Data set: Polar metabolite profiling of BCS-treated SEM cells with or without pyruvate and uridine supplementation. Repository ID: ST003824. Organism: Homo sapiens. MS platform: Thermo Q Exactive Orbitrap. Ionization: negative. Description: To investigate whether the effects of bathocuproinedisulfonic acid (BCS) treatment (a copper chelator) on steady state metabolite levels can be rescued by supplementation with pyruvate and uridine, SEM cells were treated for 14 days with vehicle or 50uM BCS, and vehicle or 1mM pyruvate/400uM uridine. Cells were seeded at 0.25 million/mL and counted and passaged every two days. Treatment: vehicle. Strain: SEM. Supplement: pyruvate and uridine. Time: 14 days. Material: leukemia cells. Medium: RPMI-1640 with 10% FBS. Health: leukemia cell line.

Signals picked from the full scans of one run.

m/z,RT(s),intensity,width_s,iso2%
253.144,118,3.0e5,7,-
499.100,118,2.5e5,8,-
211.134,118,2.4e5,10,-
743.545,118,2.1e5,13,-
768.557,118,1.5e5,22,-
356.118,118,1.4e5,6,-
459.972,118,1.3e5,8,-
92.022,118,1.3e5,21,-
270.171,118,1.2e5,6,-
215.129,118,1.2e5,12,-
552.959,118,1.1e5,6,-
243.196,118,8.9e4,7,-
294.135,118,8.8e4,6,-
288.045,118,7.3e4,7,-
240.033,118,6.9e4,6,-
91.178,118,6.5e4,18,-
239.165,118,6.4e4,7,-
281.175,118,6.3e4,7,-
464.315,119,6.8e4,9,-
213.149,120,2.3e5,10,-
209.155,120,1.6e5,12,-
251.985,120,1.4e5,7,-
515.990,120,1.2e5,9,-
214.489,120,9.7e4,6,-
181.054,120,9.4e4,6,-
896.605,120,8.2e4,16,-
804.580,120,7.6e4,18,-
288.994,120,7.5e4,6,-
332.984,121,3.7e5,9,31
376.973,121,2.7e5,10,-
477.080,121,9.5e4,9,-
483.170,121,7.0e4,7,-
307.213,121,7.0e4,10,-
138.002,121,7.2e5,7,-
257.981,121,6.6e5,3,-
354.962,121,5.8e5,9,46
226.181,121,3.2e5,11,-
262.064,121,3.1e5,8,-
480.309,121,1.7e5,9,-
140.018,121,1.6e5,6,-
124.023,121,1.6e5,7,-
155.108,121,1.2e5,24,-
264.061,121,1.2e5,7,-
485.084,121,1.2e5,9,-
778.579,121,1.1e5,13,-
500.277,121,1.1e5,9,-
209.095,121,1.1e5,6,-
716.527,121,1.0e5,24,-
856.612,121,9.5e4,19,-
240.160,121,9.0e4,9,-
227.038,121,9.0e4,5,-
823.588,121,8.5e4,21,-
163.051,121,8.2e4,7,-
862.623,121,7.0e4,9,-
498.289,122,6.9e5,9,-
241.144,122,1.4e5,17,-
123.015,123,2.0e5,9,-
591.944,123,1.7e5,9,18
301.011,123,1.6e5,6,-
153.092,123,1.3e5,12,-
306.994,123,1.1e5,7,-
437.267,123,8.2e4,9,-
478.293,123,7.9e4,9,-
256.155,123,7.8e4,7,-
270.207,124,8.3e5,7,-
303.948,124,1.1e5,7,-
212.012,124,1.2e6,7,32
166.040,124,5.0e5,9,-
149.010,124,5.0e5,9,-
201.113,124,4.5e5,9,-
584.358,124,3.8e5,9,5
221.082,124,3.2e5,7,-
177.092,124,2.7e5,10,-
482.254,124,2.5e5,16,-
499.292,124,2.3e5,9,-
199.134,124,1.9e5,15,-
582.342,124,1.6e5,10,-
149.097,124,1.2e5,9,-
163.113,124,1.2e5,78,-
74.007,124,1.2e5,7,-
249.170,124,1.0e5,9,-
255.113,124,9.8e4,7,-
125.097,124,9.6e4,7,-
316.040,124,8.7e4,9,-
167.108,124,7.9e4,12,-
116.035,124,6.4e4,16,-
354.000,124,6.3e4,7,-
287.223,124,6.0e4,10,-
279.044,125,4.1e5,6,-
318.968,125,2.0e5,9,-
242.052,125,7.0e4,6,-
256.192,126,2.8e5,6,-
229.959,126,1.9e5,11,-
449.048,126,1.5e5,9,-
323.034,126,1.4e5,6,-
215.165,126,1.2e5,10,-
211.098,126,1.1e5,16,-
282.021,126,1.0e5,6,-
113.061,126,9.6e4,13,-
446.898,126,8.6e4,9,-
279.000,126,6.9e4,7,-
776.563,126,6.5e4,13,-
348.996,126,6.2e4,9,-
344.027,127,4.9e5,6,-
556.327,127,2.0e5,9,-
362.957,127,1.3e5,9,-
471.069,127,1.6e5,9,11
463.064,127,1.2e5,10,-
169.123,127,9.6e4,25,-
263.023,127,8.2e4,6,-
172.958,127,7.3e4,7,-
378.023,128,2.7e5,6,-
272.062,129,3.6e5,6,17
214.018,129,2.3e5,7,-
254.022,129,2.2e5,7,-
141.092,129,2.1e5,10,-
214.181,129,1.9e5,9,-
170.985,129,1.4e5,7,-
151.010,129,1.3e5,9,-
307.112,129,1.3e5,7,-
318.056,129,1.0e5,5,-
168.984,129,8.9e4,7,-
255.984,129,8.8e4,6,-
256.019,129,7.9e4,6,-
272.050,129,7.8e4,9,-
334.033,129,6.7e4,6,-
241.108,129,6.4e4,12,-
465.018,130,1.1e5,7,-
254.052,130,8.7e4,6,-
284.049,130,7.3e4,7,-
393.981,130,8.9e5,7,9
197.996,130,7.5e5,9,32
224.039,130,2.9e5,6,-
136.040,130,1.8e5,13,-
268.028,130,1.4e5,6,-
213.023,130,1.3e5,6,-
438.991,130,1.2e5,7,-
154.006,130,1.1e5,7,-
129.030,130,8.3e4,21,-
213.077,130,7.2e4,6,-
225.113,130,6.5e4,15,-
114.019,130,6.4e4,10,-
285.218,131,1.7e5,7,-
349.992,131,1.3e5,7,-
289.932,131,1.1e5,7,-
182.038,132,6.4e5,9,-
185.118,132,2.4e5,19,-
264.159,132,2.0e5,9,-
184.035,132,1.7e5,9,-
187.098,132,1.7e5,36,-
517.988,132,1.4e5,8,35
321.001,132,1.3e5,9,-
243.174,132,1.3e5,6,-
233.039,132,9.6e4,7,-
103.040,132,9.4e4,9,-
186.014,132,9.0e4,6,-
241.192,132,8.7e4,6,-
137.940,132,8.3e4,15,-
261.946,132,8.3e4,6,-
197.082,132,7.2e4,15,-
113.024,132,7.1e4,18,-
489.025,132,6.9e4,6,-
109.041,132,6.3e4,13,-
448.307,133,6.9e5,7,7
413.063,133,4.0e5,7,8
366.063,133,3.2e5,7,9
184.017,133,2.1e5,9,-
159.103,133,1.3e5,22,-
268.073,133,1.1e5,7,-
182.009,133,9.9e4,13,-
187.061,133,7.1e4,6,-
521.993,133,6.9e4,9,-
322.073,134,2.7e5,6,-
312.055,135,6.7e5,8,6
295.898,135,5.3e5,7,35
268.064,135,2.5e5,6,-
178.982,135,2.1e5,6,-
681.047,135,1.6e5,5,18
536.044,135,1.5e5,5,-
213.113,135,9.5e4,13,-
170.028,135,9.1e4,7,-
197.118,135,8.5e4,9,-
127.004,135,8.2e4,10,-
265.028,135,8.2e4,9,-
145.123,135,7.9e4,9,-
415.009,135,7.8e4,6,-
551.939,135,7.2e4,12,-
330.011,135,6.1e4,4,-
561.969,136,4.0e5,6,-
514.284,136,1.5e5,5,-
182.989,136,9.7e4,7,-
149.991,136,8.7e4,9,-
287.991,136,6.6e4,10,-
245.039,136,6.1e4,7,-
468.953,137,2.3e5,5,-
285.995,137,1.7e5,9,-
535.023,137,1.0e5,4,-
171.103,137,8.1e5,16,-
207.012,137,4.7e5,9,-
178.984,137,3.4e5,7,-
